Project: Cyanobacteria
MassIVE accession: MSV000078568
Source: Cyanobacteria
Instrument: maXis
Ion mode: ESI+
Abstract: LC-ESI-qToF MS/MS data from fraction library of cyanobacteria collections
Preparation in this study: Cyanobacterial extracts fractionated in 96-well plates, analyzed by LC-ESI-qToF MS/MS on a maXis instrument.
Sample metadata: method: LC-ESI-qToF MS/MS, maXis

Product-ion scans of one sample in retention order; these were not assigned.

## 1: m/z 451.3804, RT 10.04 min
dominant [> 70 %]: 451.3743
major [30–70 %]: 413.2679
minor [10–30 %]: 178.9891
trace [≤ 10 %]: 96.9378	136.0791	184.9710	186.0578	187.1043	219.1971	223.1538	242.1782	268.7327	369.1009	371.1614	371.3292	387.2546	413.3476	414.2642

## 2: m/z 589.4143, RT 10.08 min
dominant [> 70 %]: 589.4092
trace [≤ 10 %]: 216.9235	252.8748	270.2397	298.2739	356.9189	366.3907	373.7712	388.8521	426.2930	453.3279	463.2565	503.2961	553.2214	555.3437	556.8359	587.4265	587.4610

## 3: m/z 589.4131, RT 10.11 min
dominant [> 70 %]: 589.4076
trace [≤ 10 %]: 158.9620	218.0843	238.1440	252.8716	270.2478	271.2530	284.2935	346.7924	368.3187	453.3364	454.3431	463.3112	479.0116	504.3098	517.7690	522.3205	587.4167

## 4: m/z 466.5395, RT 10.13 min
dominant [> 70 %]: 466.5333
minor [10–30 %]: 242.2896	367.2601
trace [≤ 10 %]: 113.1329	184.0734	214.2432	238.1566	252.2015	270.3169	297.1343	298.2572	353.2034	353.3044	423.0272	423.3308	426.9901	442.2058	463.3203

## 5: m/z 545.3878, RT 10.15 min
dominant [> 70 %]: 545.3816
minor [10–30 %]: 347.2927
trace [≤ 10 %]: 180.1231	200.8708	205.9880	226.9534	294.1810	321.1270	383.2787	391.2714	441.8328	442.2721	459.3491	487.2431	506.3809	542.4067	543.3472	543.4029

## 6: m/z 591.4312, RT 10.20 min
dominant [> 70 %]: 591.4241
minor [10–30 %]: 589.4080
trace [≤ 10 %]: 133.9839	236.1278	237.1533	253.1534	270.2412	295.1684	375.6781	388.8489	396.2910	426.2581	455.1155	455.3575	456.8329	520.3397	561.4379	588.4548

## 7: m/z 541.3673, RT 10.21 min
dominant [> 70 %]: 336.9295	505.3916
major [30–70 %]: 92.0059	147.1305	153.0863	171.1365	182.8899	195.8682	360.8886	390.1904	391.2891	427.2797	430.8512	497.3274	506.3812	510.3519	539.2895	539.8629

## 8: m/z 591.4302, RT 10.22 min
dominant [> 70 %]: 589.4089
minor [10–30 %]: 184.8905	270.2428	524.8262	588.4615
trace [≤ 10 %]: 255.1102	295.2636	298.2769	318.8698	321.2336	369.2257	388.8504	394.2450	404.3207	453.3251	489.3312	554.3773	588.5419

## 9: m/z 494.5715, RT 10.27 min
dominant [> 70 %]: 226.9493	492.4027
major [30–70 %]: 158.9671	362.9213	491.4023	492.3697	492.5471
minor [10–30 %]: 167.0914	210.1091	242.1461	274.1968	288.9242	289.9126	293.2357	294.9693	357.1398	384.2765	426.9432

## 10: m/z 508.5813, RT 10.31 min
dominant [> 70 %]: 508.5785
minor [10–30 %]: 158.1550	270.3119	284.2910	306.8936	371.1726	404.2890	506.5622
trace [≤ 10 %]: 162.9456	226.9494	257.2252	279.1922	326.3471	354.3705	374.8749	426.6686	428.2732	506.3993

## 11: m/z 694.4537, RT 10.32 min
dominant [> 70 %]: 630.3918	662.4179
major [30–70 %]: 147.0430	164.0702	183.0206	185.0182	200.0479	406.2130	438.2401	631.3972	663.4198	664.4191
minor [10–30 %]: 155.0251	165.0542	202.0445	370.2335	424.2269	691.4629

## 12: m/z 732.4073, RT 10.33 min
dominant [> 70 %]: 732.3979
minor [10–30 %]: 362.9260
trace [≤ 10 %]: 190.0933	252.8844	271.1315	351.1971	368.2590	378.8813	434.8831	456.8332	479.3247	523.6077	525.8185	560.1694	564.4304	591.4332	660.8024	728.5018
